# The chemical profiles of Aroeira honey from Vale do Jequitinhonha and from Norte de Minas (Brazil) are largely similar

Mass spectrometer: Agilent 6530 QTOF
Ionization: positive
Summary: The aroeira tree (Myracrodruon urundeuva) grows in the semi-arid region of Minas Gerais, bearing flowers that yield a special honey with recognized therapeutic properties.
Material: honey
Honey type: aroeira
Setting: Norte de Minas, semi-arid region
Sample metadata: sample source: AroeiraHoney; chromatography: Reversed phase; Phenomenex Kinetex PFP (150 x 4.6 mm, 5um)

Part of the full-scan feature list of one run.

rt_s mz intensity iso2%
546 179.069 1.3e3 -
546 261.127 1.2e3 -
546 126.968 1.1e3 -
546 285.123 3.5e3 -
546 275.149 2.7e3 -
546 265.025 1.5e3 -
546 305.153 1.2e3 -
546 429.244 1.1e3 -
547 267.120 2.0e3 -
547 158.996 1.2e3 -
547 371.166 1.1e3 -
547 387.155 1.0e3 -
547 195.095 1.0e3 -
547 149.096 9.9e2 -
547 372.157 1.5e3 -
548 108.080 1.3e3 -
548 107.074 3.0e3 -
548 223.096 2.0e3 -
548 127.040 1.3e3 -
548 188.072 1.2e3 -
548 134.942 9.9e2 -
549 455.154 1.8e3 -
549 309.126 1.3e3 -
549 152.981 1.2e3 -
549 243.940 1.0e3 -
549 233.131 9.8e2 -
549 357.212 1.5e3 -
549 231.079 1.3e3 -
549 216.124 1.3e3 -
550 297.240 4.1e3 -
550 122.968 1.1e3 -
550 123.081 1.0e3 -
550 329.172 4.0e3 -
550 315.157 3.3e3 -
550 379.149 2.0e3 -
550 133.102 2.0e3 -
550 176.988 1.4e3 -
550 167.038 1.3e3 -
550 361.139 1.1e3 -
550 313.119 1.1e3 -
550 309.119 1.1e3 -
550 363.113 1.0e3 -
551 105.070 2.5e3 -
551 108.083 1.9e3 -
551 105.036 1.6e3 -
551 231.082 1.2e3 -
551 124.038 1.1e3 -
551 121.029 3.8e3 -
551 243.022 3.3e3 -
551 143.001 3.1e3 -
551 551.252 2.7e3 -
551 253.127 2.6e3 -
551 290.092 1.9e3 -
551 111.012 1.9e3 -
551 119.085 1.9e3 -
551 193.109 1.9e3 -
551 302.190 1.2e3 -
551 124.991 1.2e3 -
551 409.151 1.1e3 -
551 255.269 1.0e3 -
551 443.135 1.0e3 -
552 191.075 4.2e3 -
552 208.122 3.6e3 -
552 261.036 3.5e3 -
552 243.024 2.7e3 -
552 225.059 2.3e3 -
552 565.107 2.1e3 -
552 223.065 1.9e3 -
552 597.293 1.9e3 -
552 123.116 1.7e3 -
552 439.233 1.7e3 -
552 401.250 1.7e3 -
552 287.117 1.6e3 -
552 227.054 1.5e3 -
552 581.264 1.5e3 -
552 123.013 1.4e3 -
552 237.082 1.3e3 -
552 248.095 1.2e3 -
552 125.028 1.2e3 -
552 573.143 1.2e3 -
552 206.118 1.1e3 -
552 291.084 1.1e3 -
552 305.055 1.1e3 -
552 459.208 1.0e3 -
552 141.023 9.7e2 -
552 109.102 4.4e3 -
552 387.169 4.4e3 -
552 415.239 4.3e3 -
552 111.081 4.3e3 -
552 227.096 4.3e3 -
552 509.173 4.1e3 70
552 271.065 3.8e3 -
552 239.114 3.8e3 -
552 431.208 3.6e3 -
552 263.131 2.9e3 -
552 221.102 2.7e3 -
552 383.299 2.6e3 -
552 541.110 2.5e3 -
552 393.122 2.0e3 -
552 571.144 1.8e3 -
552 543.107 1.6e3 -
552 533.264 1.3e3 -
552 277.094 1.3e3 -
552 471.185 1.2e3 -
552 489.282 1.2e3 -
552 323.111 1.2e3 -
552 577.089 1.1e3 -
552 542.107 1.1e3 -
552 600.066 1.1e3 -
553 253.052 2.8e3 -
553 249.093 2.7e3 -
553 267.063 1.6e3 -
553 303.105 1.3e3 -
553 119.017 1.2e3 -
553 121.100 1.2e3 -
553 345.124 1.2e3 -
553 165.056 1.1e3 -
553 151.041 1.1e3 -
553 331.061 1.0e3 -
553 379.282 9.9e2 -
553 371.183 2.1e3 -
553 399.260 1.4e3 -
553 314.131 1.1e3 -
554 113.964 2.9e3 -
554 137.061 1.6e3 -
554 179.069 1.5e3 -
554 371.232 1.0e3 -
554 277.180 9.7e2 -
554 318.110 1.9e3 -
554 140.959 1.4e3 -
555 347.087 1.3e3 -
555 261.130 1.2e3 -
555 127.074 1.2e3 -
555 133.065 1.1e3 -
555 147.056 3.1e3 -
555 349.103 1.7e3 -
555 271.209 1.0e3 -
556 285.122 1.9e3 -
556 165.054 1.1e3 -
556 265.023 1.1e3 -
556 379.144 9.8e2 -
556 319.174 2.6e3 -
556 109.028 1.4e3 -
556 105.034 1.2e3 -
557 144.066 4.4e3 -
557 137.965 1.3e3 -
557 170.997 1.1e3 -
557 271.085 3.2e3 -
557 334.105 2.1e3 -
557 411.163 1.5e3 -
557 279.162 1.5e3 -
557 245.078 1.4e3 -
557 228.102 1.4e3 -
557 158.154 1.3e3 -
557 333.150 1.2e3 -
557 330.178 1.2e3 -
557 141.036 1.2e3 -
558 118.918 2.6e3 -
558 381.144 2.4e3 -
558 441.803 1.5e3 -
558 169.078 1.4e3 -
558 201.124 1.2e3 -
558 193.141 1.2e3 -
558 289.163 4.3e3 -
558 215.081 2.1e3 -
558 347.082 1.7e3 -
558 371.316 1.3e3 -
558 149.096 1.2e3 -
558 335.103 1.1e3 -
558 158.097 9.6e2 -
559 244.942 2.0e3 -
559 215.085 1.8e3 -
559 178.087 1.2e3 -
559 126.949 1.0e3 -
560 337.091 1.3e3 -
560 271.205 1.1e3 -
560 250.090 1.1e3 -
560 257.133 1.0e3 -
560 188.072 1.8e3 -
560 186.148 1.1e3 -
560 357.140 9.5e2 -
561 351.103 1.6e3 -
561 127.039 1.3e3 -
561 137.056 1.2e3 -
561 305.155 9.6e2 -
561 217.102 1.6e3 -
561 111.044 1.6e3 -
561 439.157 1.3e3 -
561 300.996 1.3e3 -
561 365.106 1.3e3 -
561 141.037 1.2e3 -
561 359.155 1.2e3 -
562 249.026 3.8e3 -
562 123.044 1.6e3 -
562 172.062 1.1e3 -
562 360.137 1.0e3 -
562 166.998 9.9e2 -
562 120.907 9.6e2 -
563 399.045 3.8e3 -
563 286.202 2.9e3 -
